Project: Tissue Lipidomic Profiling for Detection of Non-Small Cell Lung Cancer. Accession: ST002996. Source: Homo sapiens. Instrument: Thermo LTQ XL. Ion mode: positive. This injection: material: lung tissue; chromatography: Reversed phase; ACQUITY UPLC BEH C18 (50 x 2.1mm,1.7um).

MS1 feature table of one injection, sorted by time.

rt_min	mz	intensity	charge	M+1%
1.53	330.3331	2.3e6	-	-
1.55	228.1933	4.2e6	-	-
1.55	137.0443	3.1e6	-	-
1.62	628.3903	3.6e6	-	-
1.62	672.4503	3.2e6	-	-
1.64	846.5400	4.4e6	-	-
1.64	580.3547	4.1e6	-	-
1.64	804.5285	4.0e6	-	-
1.64	788.5348	3.2e6	-	-
1.70	308.2922	3.5e6	-	-
1.70	123.0544	2.0e6	-	-
1.72	511.3917	4.8e6	-	-
1.72	664.4487	2.7e6	-	-
1.78	832.5597	2.5e6	-	-
1.80	564.3625	2.8e6	-	-
1.90	678.4655	3.7e6	-	-
1.90	602.4596	3.7e6	-	-
1.95	103.1112	3.0e6	-	-
1.99	812.5362	4.3e6	-	-
1.99	426.4641	3.7e6	-	-
2.01	223.0620	2.9e6	-	-
2.01	132.1011	2.0e6	-	-
2.07	508.4329	2.0e6	-	-
2.09	728.4787	3.0e6	-	-
2.11	325.3191	4.9e6	-	-
2.19	591.5772	3.7e6	-	-
2.19	814.5146	2.6e6	-	-
2.19	265.2508	2.3e6	-	-
2.21	788.5017	2.4e6	-	-
2.21	838.5508	2.4e6	-	-
2.22	796.5035	4.7e6	-	-
2.24	517.3460	4.2e6	-	-
2.28	407.3297	2.1e6	-	-
2.40	204.1218	2.7e6	-	-
2.44	666.3804	3.2e6	-	-
2.46	858.5784	3.7e6	-	-
2.56	856.5647	4.7e6	-	-
2.63	204.1223	2.1e6	-	-
2.67	796.5449	3.6e6	-	-
2.69	590.4533	2.4e6	-	-
2.71	130.1587	3.5e6	-	-
2.75	510.4505	4.5e6	-	-
2.77	463.3769	4.9e6	-	-
2.95	856.5645	2.8e6	-	-
2.97	789.5435	2.6e6	-	-
2.99	934.6340	3.6e6	-	-
2.99	842.5844	3.2e6	-	-
2.99	385.3490	3.0e6	-	-
3.01	834.5794	5.1e6	-	-
3.09	321.3133	4.8e6	-	-
3.11	360.3213	4.2e6	-	-
3.14	798.5223	2.8e6	-	-
3.16	580.4300	4.6e6	-	-
3.16	819.5880	4.6e6	-	-
3.16	756.5474	2.8e6	-	-
3.18	815.5574	3.2e6	-	-
3.26	822.5582	3.9e6	-	-
3.30	130.1585	2.9e6	-	-
3.30	782.5266	2.0e6	-	-
3.32	538.3836	2.6e6	-	-
3.38	840.5681	4.4e6	-	-
3.40	756.5130	4.5e6	-	-
3.48	103.1116	4.3e6	-	-
3.48	407.3305	3.3e6	-	-
3.49	812.5369	2.4e6	-	-
3.51	102.1277	2.4e6	-	-
3.53	650.4718	3.9e6	-	-
3.53	826.5883	2.8e6	-	-
3.53	825.5778	2.6e6	-	-
3.55	297.0811	4.1e6	-	-
3.55	385.3486	3.5e6	-	-
3.59	566.4513	5.0e6	-	-
3.67	738.5026	4.2e6	-	-
3.67	756.5128	4.1e6	-	-
3.69	130.1585	3.4e6	-	-
3.73	792.5701	4.7e6	-	-
3.77	361.2719	4.5e6	-	-
3.81	513.4686	3.7e6	-	-
3.83	764.5174	3.8e6	-	-
3.90	786.5228	2.8e6	-	-
3.94	385.3483	2.6e6	-	-
4.00	310.3089	4.0e6	-	-
4.00	366.3710	3.7e6	-	-
4.00	453.3314	2.9e6	-	-
4.02	825.5773	3.9e6	-	-
4.02	775.5632	3.6e6	-	-
4.04	753.5004	3.8e6	-	-
4.06	687.5396	4.6e6	-	-
4.10	557.5301	3.5e6	-	-
4.20	814.5521	4.3e6	-	-
4.20	730.5234	3.0e6	-	-
4.22	784.5798	3.1e6	-	-
4.22	900.5531	2.2e6	-	-
4.24	821.5259	4.1e6	-	-
4.24	843.6525	3.8e6	-	-
4.26	844.6548	3.9e6	-	-
4.30	810.5941	2.7e6	-	-
4.34	840.5636	4.3e6	-	-
4.34	544.4530	4.3e6	-	-
4.35	876.5504	3.6e6	-	-
4.38	697.5179	5.0e6	-	-
4.38	766.5320	4.7e6	-	-
4.38	813.5397	3.0e6	-	-
4.49	797.5228	3.6e6	-	-
4.51	723.5330	4.3e6	-	-
4.61	539.5166	3.8e6	-	-
4.61	124.9982	3.1e6	-	-
4.67	595.4820	4.8e6	-	-
4.67	628.2061	4.4e6	-	-
4.67	783.5567	4.1e6	-	-
4.75	743.5316	3.4e6	-	-
4.77	834.5151	5.0e6	-	-
4.79	856.5724	5.0e6	-	-
4.82	130.1574	3.0e6	-	-
4.86	857.5760	4.5e6	-	-
4.90	817.4852	4.0e6	-	-
4.92	649.5075	3.9e6	-	-
4.94	816.5606	3.8e6	-	-
4.96	769.5447	3.7e6	-	-
4.96	185.0537	3.7e6	-	-
4.96	766.5266	3.4e6	-	-
4.98	363.2822	4.4e6	-	-
4.98	159.0386	3.1e6	-	-
5.02	859.5192	4.8e6	-	-
5.11	652.5414	5.1e6	-	-
5.19	738.5196	4.2e6	-	-
5.21	283.2784	3.0e6	-	-
5.23	550.4839	4.8e6	-	-
5.26	771.5071	4.1e6	-	-
5.30	740.5490	4.7e6	-	-
5.34	384.3415	4.8e6	-	-
5.43	721.4906	2.8e6	-	-
5.51	586.4304	4.5e6	-	-
5.51	861.5352	4.5e6	-	-
5.53	355.2790	4.4e6	-	-
5.53	762.5080	3.2e6	-	-
5.58	723.5054	3.6e6	-	-
5.58	691.5629	2.5e6	-	-
5.63	740.5454	4.1e6	-	-
5.63	283.2784	2.9e6	-	-
5.65	492.4700	4.8e6	-	-
5.67	510.4811	4.4e6	-	-
5.70	175.8882	3.3e6	-	-
5.70	280.2593	2.8e6	-	-
5.72	185.0543	4.3e6	-	-
5.81	103.1105	3.0e6	-	-
5.85	862.6113	5.0e6	-	-
5.88	518.4851	5.1e6	-	-
5.94	195.6360	2.6e6	-	-
5.96	519.4886	2.3e6	-	-
6.03	750.5228	4.6e6	-	-
6.17	189.6363	4.5e6	-	-
6.32	854.5616	4.3e6	-	-
6.40	807.5598	3.3e6	-	-
6.45	690.4969	4.2e6	-	-
6.50	690.5327	5.1e6	-	-
6.50	723.5057	4.1e6	-	-
6.52	768.5335	4.5e6	-	-
6.61	816.5632	4.2e6	-	-
6.72	839.5497	4.6e6	-	-
6.72	751.5280	4.5e6	-	-
6.74	103.1106	3.7e6	-	-
6.75	864.5556	2.9e6	-	-
6.86	863.5511	4.5e6	-	-
6.97	756.5424	3.7e6	-	-
6.97	124.9978	3.7e6	-	-
7.00	341.2997	3.6e6	-	-
7.00	745.5742	3.1e6	-	-
7.02	720.5721	3.7e6	-	-
7.02	906.5833	3.4e6	-	-
7.04	601.5096	3.2e6	-	-
7.18	768.5383	3.6e6	-	-
7.21	338.3364	4.5e6	-	-
7.25	629.5390	2.9e6	-	-
7.27	747.5894	3.6e6	-	-
7.27	836.5319	3.3e6	-	-
7.29	583.4994	4.2e6	-	-
7.30	607.3823	3.7e6	-	-
7.34	719.5944	5.0e6	-	-
7.36	818.5918	4.7e6	-	-
7.36	484.2748	3.3e6	-	-
7.36	744.5377	2.9e6	-	-
7.36	782.5890	2.6e6	-	-
7.50	777.5493	5.0e6	-	-
7.52	768.5431	4.7e6	-	-
7.52	629.5405	4.2e6	-	-
7.52	754.5263	3.3e6	-	-
7.59	183.6368	4.4e6	-	-
7.63	183.8877	2.6e6	-	-
7.67	159.0392	3.3e6	-	-
7.73	190.1404	3.3e6	-	-
7.73	762.5292	2.7e6	-	-
7.78	760.5017	4.9e6	-	-
7.82	759.6169	3.1e6	-	-
7.84	812.5344	2.7e6	-	-
7.90	784.6282	4.6e6	-	-
7.98	577.5099	3.7e6	-	-
8.00	702.5251	3.3e6	-	-
8.13	338.3360	3.1e6	-	-
8.15	789.5361	3.8e6	-	-
